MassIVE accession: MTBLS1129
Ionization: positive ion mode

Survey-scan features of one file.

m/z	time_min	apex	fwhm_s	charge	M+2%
241.194	7.59	3.9e3	3	-	-
837.623	7.59	3.4e3	3	-	-
754.533	7.59	2.9e4	3	-	-
766.569	7.59	2.1e4	3	1	-
245.224	7.59	1.5e4	3	-	-
782.850	7.59	1.3e4	3	-	-
364.164	7.59	1.2e4	4	-	-
856.576	7.59	1.2e4	3	1	-
850.550	7.59	1.2e4	3	1	21
328.215	7.59	1.0e4	3	-	-
343.788	7.59	1.0e4	48	-	-
813.682	7.59	9.6e3	5	1	26
725.830	7.59	9.5e3	2	-	-
675.430	7.59	8.4e3	3	-	-
792.567	7.59	7.9e3	3	-	-
816.583	7.59	7.9e3	3	1	-
796.592	7.59	7.0e3	2	-	-
129.070	7.59	5.7e3	3	-	-
163.147	7.59	5.7e3	3	-	-
689.559	7.59	5.4e3	9	1	-
711.539	7.59	5.2e3	3	-	-
575.499	7.59	5.0e3	10	-	-
358.164	7.59	4.8e3	4	-	-
471.332	7.59	4.4e3	75	-	-
729.584	7.59	4.4e3	3	-	-
740.528	7.59	4.0e3	3	-	-
205.195	7.59	3.8e3	3	-	-
227.180	7.59	3.8e3	3	-	-
181.120	7.59	3.6e3	3	-	-
678.499	7.59	3.4e3	5	-	-
592.470	7.59	3.4e3	5	-	-
730.538	7.60	2.4e4	36	1	-
746.596	7.60	1.7e4	41	1	-
666.484	7.60	1.2e4	5	1	-
744.590	7.60	1.1e4	11	1	-
728.522	7.60	7.9e3	3	-	-
688.392	7.60	7.0e3	4	-	-
261.130	7.60	6.9e3	16	-	-
417.196	7.60	6.3e3	4	-	-
749.526	7.60	4.7e3	3	-	-
231.173	7.60	3.6e3	3	-	-
848.541	7.60	3.5e3	3	-	-
896.533	7.60	3.4e3	3	-	-
480.566	7.60	1.4e4	2	-	-
524.305	7.60	8.4e3	3	1	-
734.566	7.60	7.3e3	8	-	-
308.331	7.60	4.4e3	3	-	-
459.287	7.60	3.9e3	3	-	-
427.304	7.61	6.1e3	81	-	-
720.560	7.61	5.6e3	6	-	-
772.613	7.61	5.6e3	41	-	-
218.151	7.61	3.9e3	3	-	-
171.139	7.61	4.6e3	2	-	-
425.287	7.62	2.2e4	3	1	-
283.278	7.62	5.3e3	3	-	-
544.374	7.63	6.5e3	5	1	-
217.104	7.64	6.3e3	3	-	-
510.350	7.64	4.8e3	3	-	-
504.342	7.64	3.6e3	3	-	-
149.082	7.65	4.5e3	3	-	-
174.127	7.65	5.4e3	3	-	-
133.063	7.65	3.7e3	3	-	-
387.182	7.66	2.1e4	3	1	35
369.208	7.66	1.6e4	2	1	-
385.180	7.66	4.4e3	2	-	-
143.961	7.66	3.5e3	2	-	-
247.167	7.66	4.5e3	2	-	-
375.226	7.67	2.3e4	3	1	-
506.359	7.67	1.8e4	3	1	-
528.341	7.67	4.8e3	4	-	-
443.212	7.67	3.7e3	3	-	-
383.278	7.68	4.3e3	6	-	-
574.386	7.68	4.0e3	3	-	-
623.316	7.68	2.7e4	16	-	-
762.602	7.68	1.7e4	3	-	-
546.485	7.68	1.0e4	4	1	-
565.312	7.68	1.0e4	13	1	-
719.574	7.68	7.5e3	8	1	-
259.242	7.68	6.8e3	3	-	-
741.538	7.69	2.6e4	3	1	19
407.256	7.69	2.4e4	8	1	-
856.577	7.69	2.4e4	3	-	-
583.323	7.69	1.8e4	12	1	-
413.266	7.69	1.7e4	21	1	-
794.581	7.69	1.6e4	3	-	-
793.549	7.69	1.5e4	3	-	-
748.526	7.69	1.3e4	37	1	18
835.661	7.69	1.3e4	3	-	-
792.569	7.69	1.2e4	2	-	-
836.613	7.69	1.2e4	2	-	-
175.146	7.69	1.1e4	3	-	-
161.132	7.69	1.1e4	3	-	-
639.389	7.69	1.1e4	3	1	48
189.164	7.69	1.1e4	3	-	-
344.243	7.69	1.0e4	3	1	-
846.531	7.69	9.3e3	4	1	-
437.195	7.69	8.5e3	7	-	-
147.116	7.69	8.4e3	3	-	-
207.173	7.69	8.4e3	3	-	-
193.159	7.69	8.2e3	3	-	-
163.149	7.69	8.1e3	3	-	-
149.132	7.69	7.8e3	3	-	-
341.161	7.69	6.9e3	4	-	-
221.227	7.69	6.8e3	3	-	-
848.542	7.69	6.3e3	3	-	-
700.488	7.69	5.9e3	3	-	-
858.587	7.69	5.9e3	3	-	-
303.215	7.69	5.8e3	3	1	-
543.483	7.69	5.5e3	3	-	-
135.116	7.69	5.4e3	3	-	-
119.085	7.69	5.4e3	3	-	-
709.376	7.69	5.4e3	3	-	-
518.319	7.69	5.3e3	3	-	-
165.124	7.69	5.1e3	3	-	-
764.546	7.69	5.0e3	4	-	-
774.544	7.69	5.0e3	16	-	-
803.520	7.69	4.7e3	3	-	-
795.624	7.69	4.3e3	3	-	-
376.319	7.69	4.1e3	2	-	-
91.054	7.69	4.0e3	2	-	-
121.100	7.69	3.9e3	3	-	-
546.358	7.69	3.9e3	3	-	-
941.602	7.69	3.9e3	3	1	-
814.686	7.69	3.8e3	3	-	-
498.449	7.69	3.7e3	2	-	-
808.871	7.69	3.6e3	2	-	-
334.165	7.69	3.5e3	4	-	-
542.491	7.69	3.5e3	3	-	-
766.563	7.69	3.0e4	3	1	-
537.339	7.69	2.6e4	22	-	-
850.552	7.69	2.3e4	3	1	20
790.560	7.69	2.2e4	4	1	-
335.166	7.69	2.1e4	4	1	-
666.479	7.69	2.1e4	3	1	-
812.559	7.69	2.1e4	3	1	32
742.537	7.69	1.9e4	3	1	-
802.535	7.69	1.8e4	3	-	-
794.591	7.69	1.5e4	4	-	-
707.374	7.69	1.1e4	3	-	-
816.580	7.69	1.1e4	3	1	-
723.493	7.69	1.0e4	2	-	-
872.537	7.69	9.0e3	4	1	33
820.515	7.69	8.3e3	3	1	-
360.222	7.69	8.1e3	3	-	-
179.142	7.69	7.9e3	3	-	-
711.537	7.69	7.7e3	3	1	-
724.516	7.69	7.0e3	3	-	-
133.100	7.69	6.9e3	3	-	-
876.569	7.69	6.9e3	3	1	-
898.550	7.69	6.1e3	3	1	-
896.532	7.69	5.3e3	4	1	-
745.473	7.69	5.3e3	3	-	-
105.069	7.69	5.2e3	3	-	-
536.369	7.69	5.1e3	3	-	-
734.587	7.69	4.6e3	2	-	-
878.581	7.69	4.6e3	3	1	68
824.532	7.69	4.3e3	2	-	-
109.100	7.69	4.2e3	2	-	-
822.529	7.69	4.1e3	4	-	-
362.245	7.69	4.0e3	3	-	-
804.839	7.69	3.9e3	3	-	-
169.026	7.69	3.7e3	8	-	-
578.522	7.69	3.6e3	8	-	-
775.367	7.69	3.6e3	3	-	-
361.234	7.70	1.6e4	33	-	-
798.540	7.70	1.2e4	4	-	-
621.439	7.70	1.2e4	60	-	-
723.503	7.70	9.4e3	3	-	-
624.319	7.70	7.4e3	16	-	-
740.530	7.70	7.1e3	4	-	-
461.187	7.70	5.4e3	3	-	-
709.495	7.70	4.2e3	54	-	-
321.226	7.70	3.7e3	3	-	-
818.594	7.70	5.4e3	4	-	-
457.347	7.71	6.4e3	3	-	-
538.343	7.71	7.1e3	19	-	-
645.297	7.71	5.7e3	17	-	-
626.396	7.71	5.6e3	14	-	-
182.962	7.71	3.9e3	36	-	-
339.290	7.72	3.1e4	3	1	-
357.300	7.72	1.4e4	3	1	-
247.241	7.72	5.1e3	2	-	-
722.507	7.72	3.6e3	17	-	-
494.317	7.73	8.1e3	26	1	-
353.265	7.73	9.5e3	3	-	-
415.236	7.73	7.9e3	3	1	-
185.115	7.74	8.2e3	45	-	-
713.441	7.74	4.8e3	23	-	-
354.280	7.74	6.1e3	3	1	-
399.258	7.74	3.7e3	4	-	-
731.539	7.75	5.3e3	8	-	-
343.286	7.76	2.2e4	26	-	-
672.525	7.76	7.9e3	3	1	-
167.989	7.76	3.7e3	10	-	-
667.522	7.77	3.6e3	5	-	-
628.504	7.78	8.9e3	3	-	-
812.602	7.78	6.9e3	4	-	-
723.508	7.78	3.5e3	4	-	-
633.459	7.78	3.5e3	3	-	-
478.328	7.78	3.8e3	5	-	-
492.346	7.79	1.5e4	3	-	-
533.339	7.79	1.5e4	2	-	-
369.340	7.79	1.1e4	4	1	-
210.127	7.79	1.2e4	3	1	-
554.317	7.79	1.1e4	3	1	-
516.382	7.79	3.5e3	15	1	-
584.472	7.80	1.0e4	3	1	-
589.427	7.80	4.4e3	4	1	-
104.106	7.81	7.5e3	6	-	-
387.182	7.81	8.4e3	2	-	-
538.485	7.81	3.7e3	4	-	-
512.500	7.82	2.3e4	3	1	6
375.227	7.82	2.2e4	2	1	-
540.447	7.82	1.1e4	3	1	-
247.241	7.82	9.9e3	3	1	-
545.402	7.82	5.7e3	3	-	-
734.566	7.82	4.8e3	8	-	-
379.283	7.83	3.1e4	3	1	-
265.253	7.83	3.0e4	3	1	-
441.251	7.83	7.1e3	3	1	-
518.357	7.83	7.0e3	4	-	-
580.336	7.83	7.4e3	4	-	-
395.350	7.83	6.0e3	3	1	-
445.330	7.83	3.6e3	4	-	-
515.312	7.83	3.5e3	3	-	-
197.173	7.84	2.1e4	70	-	-
484.471	7.84	2.1e4	3	1	-
496.420	7.84	7.9e3	3	-	-
501.377	7.84	7.8e3	3	-	-
538.347	7.84	7.5e3	7	-	-
713.446	7.84	4.6e3	7	1	-
796.623	7.84	3.7e3	16	-	-
578.418	7.85	2.9e4	3	1	-
351.225	7.85	2.0e4	3	1	-
600.398	7.85	1.7e4	3	1	-
345.210	7.85	9.9e3	3	1	-
626.393	7.85	4.6e3	5	1	-
271.242	7.85	4.6e3	3	-	-
289.254	7.85	1.7e4	3	-	-
753.528	7.85	8.5e3	3	-	-
199.187	7.85	8.2e3	72	-	-
626.397	7.85	4.9e3	8	-	-
802.535	7.85	4.3e3	2	-	-
419.217	7.85	4.3e3	2	-	-
69.994	7.85	3.9e3	25	-	-
289.250	7.86	1.7e4	3	1	-
457.349	7.86	9.2e3	3	1	-
452.393	7.86	3.5e3	3	-	-
355.071	7.87	1.2e4	3	1	-
248.055	7.87	3.5e3	23	-	-
559.130	7.87	2.3e4	2	1	29
371.100	7.87	1.5e4	2	1	20
387.305	7.88	6.1e3	3	1	-
391.339	7.88	3.7e3	3	-	-
369.297	7.88	3.4e3	3	-	-
488.358	7.89	2.9e4	73	-	-
444.331	7.89	1.7e4	92	1	-
165.990	7.89	1.1e4	90	-	-
868.543	7.89	4.5e3	27	-	-
194.153	7.89	1.6e4	109	-	-
665.465	7.90	7.7e3	78	-	-
98.961	7.90	1.7e4	24	-	-
229.140	7.90	7.2e3	22	-	-
236.070	7.90	5.1e3	6	-	-
445.335	7.90	4.3e3	19	-	-
577.413	7.91	1.4e4	72	-	-
867.540	7.91	1.1e4	33	-	-
167.987	7.91	4.6e3	26	-	-
516.388	7.91	3.8e3	2	-	-
189.113	7.91	3.6e3	91	-	-
99.513	7.91	1.3e4	23	-	-
165.112	7.91	3.5e3	13	-	-
100.956	7.92	6.9e3	27	-	-
111.020	7.92	4.5e3	29	-	-
100.510	7.92	5.4e3	25	-	-
915.543	7.92	4.2e3	34	1	-
143.959	7.93	8.9e3	25	-	-
565.363	7.93	2.6e4	3	1	9
279.092	7.93	2.1e4	92	1	-
184.985	7.93	1.6e4	24	1	39
91.505	7.93	1.5e4	25	-	-
217.104	7.93	7.3e3	18	-	-
428.335	7.93	7.0e3	13	1	-
406.264	7.93	6.2e3	41	-	-
472.362	7.93	6.0e3	13	-	-
166.105	7.93	5.2e3	24	-	-
247.167	7.93	3.7e3	5	-	-
140.996	7.94	1.3e4	27	-	-
478.327	7.94	4.3e3	13	-	-
562.388	7.95	4.5e3	3	1	-
145.954	7.95	4.1e3	24	-	-
623.310	7.96	9.5e3	5	-	-
236.073	7.96	5.2e3	2	-	-
825.480	7.97	5.9e3	29	1	-
731.526	7.97	4.8e3	7	-	-
604.436	7.97	4.4e3	10	-	-
713.494	7.97	4.0e3	3	-	-
904.475	7.97	3.7e3	14	1	40
266.658	7.97	3.5e3	4	-	-
322.347	7.98	2.7e4	4	1	-
473.296	7.98	2.6e4	3	1	-
494.877	7.98	2.1e4	2	1	-
476.347	7.98	5.9e3	3	-	-
550.280	7.98	5.5e3	4	1	42
554.298	7.98	4.8e3	4	1	-
495.993	7.98	3.8e3	2	-	-
516.574	7.98	3.0e4	3	1	-
536.404	7.98	1.4e4	3	-	-
340.356	7.98	8.1e3	4	-	-
667.551	7.98	6.0e3	4	-	-
420.324	7.98	4.1e3	4	-	-
638.249	7.98	4.0e3	4	-	-
709.495	7.98	3.8e3	24	-	-
677.549	8.00	7.5e3	16	-	-
125.986	8.01	2.8e4	1	-	-
280.099	8.01	9.7e3	1	-	-
393.211	8.01	9.2e3	2	-	-
310.310	8.01	7.5e3	2	-	-
366.374	8.01	7.4e3	1	-	-
225.198	8.01	3.6e3	2	-	-
184.073	8.01	2.7e4	47	-	-
518.352	8.01	2.1e4	6	1	-
377.240	8.01	1.2e4	3	1	9
497.377	8.01	9.9e3	4	-	-
389.197	8.02	1.6e4	3	1	35
564.339	8.02	1.4e4	4	-	-
520.612	8.02	1.3e4	3	-	-
812.602	8.02	8.1e3	15	-	-
498.489	8.02	7.7e3	4	1	-
562.417	8.02	6.5e3	4	1	-
760.868	8.02	5.2e3	9	-	-
718.549	8.02	5.0e3	14	1	-
499.315	8.02	4.4e3	4	-	-
348.360	8.02	3.7e3	4	-	-
387.197	8.02	3.4e3	3	-	-
762.589	8.02	1.9e4	24	-	-
734.566	8.02	6.2e3	16	-	-
706.587	8.03	7.9e3	32	1	-
329.271	8.03	5.7e3	21	2	-
744.570	8.03	1.1e4	37	-	-
422.301	8.03	5.0e3	6	1	-
605.551	8.03	4.5e3	11	-	-
538.424	8.04	2.8e4	3	1	-
560.406	8.04	1.5e4	5	1	-
540.532	8.05	1.7e4	3	1	-
247.167	8.06	3.7e3	9	-	-
280.095	8.06	3.6e3	3	-	-
489.360	8.06	7.5e3	75	-	-
774.611	8.06	4.1e3	13	-	-
236.070	8.08	6.0e3	2	-	-
400.304	8.08	4.1e3	44	-	-
564.437	8.08	8.6e3	3	1	-
586.417	8.09	5.1e3	3	1	-
395.219	8.09	2.8e4	3	1	36
728.579	8.09	6.7e3	18	-	-
104.106	8.09	4.3e3	10	-	-
393.219	8.09	3.7e3	4	-	-
713.442	8.10	5.0e3	6	-	-
586.425	8.10	4.8e3	5	-	-
796.515	8.10	4.4e3	24	-	-
796.623	8.10	3.8e3	3	-	-
218.151	8.11	3.6e3	2	-	-
702.561	8.12	2.3e4	18	-	-
236.073	8.12	5.9e3	2	-	-
762.602	8.13	1.3e4	5	-	-
339.288	8.14	1.1e4	11	1	-
625.392	8.14	2.1e4	15	1	-
568.374	8.14	1.9e4	4	1	-
339.183	8.14	1.3e4	3	1	37
301.075	8.14	8.4e3	11	-	-
359.241	8.14	6.9e3	33	1	-
818.597	8.14	6.8e3	7	1	-
283.261	8.14	5.4e3	4	-	-
638.452	8.14	4.6e3	3	-	-
305.156	8.14	4.1e3	57	-	-
739.522	8.14	3.5e3	14	-	-
872.536	8.15	2.8e4	3	1	14
856.578	8.15	2.8e4	3	1	21
854.565	8.15	2.6e4	3	1	-
433.270	8.15	2.2e4	13	1	5
850.551	8.15	2.2e4	3	1	28
820.523	8.15	2.2e4	8	1	26
740.527	8.15	2.1e4	3	-	-
792.567	8.15	1.9e4	3	-	-
380.208	8.15	1.9e4	4	1	39
814.569	8.15	1.7e4	3	1	-
666.482	8.15	1.7e4	3	1	-
794.591	8.15	1.6e4	3	-	-
745.478	8.15	1.5e4	3	1	17
802.535	8.15	1.4e4	3	-	-
812.567	8.15	1.4e4	2	-	-
669.416	8.15	1.3e4	11	1	8
793.554	8.15	1.3e4	3	-	-
796.587	8.15	1.2e4	3	-	-
770.500	8.15	1.2e4	22	1	31
816.581	8.15	1.1e4	3	1	-
889.526	8.15	1.1e4	27	1	-
783.073	8.15	1.1e4	2	-	-
805.065	8.15	8.9e3	2	-	-
846.533	8.15	8.6e3	11	1	60
